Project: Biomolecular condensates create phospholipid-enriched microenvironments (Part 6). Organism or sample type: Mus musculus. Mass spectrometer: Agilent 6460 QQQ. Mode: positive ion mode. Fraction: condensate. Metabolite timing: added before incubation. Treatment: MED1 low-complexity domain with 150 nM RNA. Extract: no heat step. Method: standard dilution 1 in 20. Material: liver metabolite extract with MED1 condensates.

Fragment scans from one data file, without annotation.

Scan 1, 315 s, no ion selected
# Ion m/z	Intensity
184.1000	100

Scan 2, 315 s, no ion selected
# Ion m/z	Intensity
605.6000	100

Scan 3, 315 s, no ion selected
# Ion m/z	Intensity
603.5000	100

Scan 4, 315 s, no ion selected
# Ion m/z	Intensity
601.5000	100

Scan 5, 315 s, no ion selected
# Ion m/z	Intensity
599.5000	100

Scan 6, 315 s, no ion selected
# Ion m/z	Intensity
184.1000	100

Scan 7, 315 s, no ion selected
# Ion m/z	Intensity
597.5000	100

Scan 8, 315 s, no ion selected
# Ion m/z	Intensity
577.5000	100

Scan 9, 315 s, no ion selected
# Ion m/z	Intensity
575.5000	100

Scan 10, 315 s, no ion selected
# Ion m/z	Intensity
346.3000	100

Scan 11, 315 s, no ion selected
# Ion m/z	Intensity
184.1000	100

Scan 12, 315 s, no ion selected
# Ion m/z	Intensity
184.1000	100
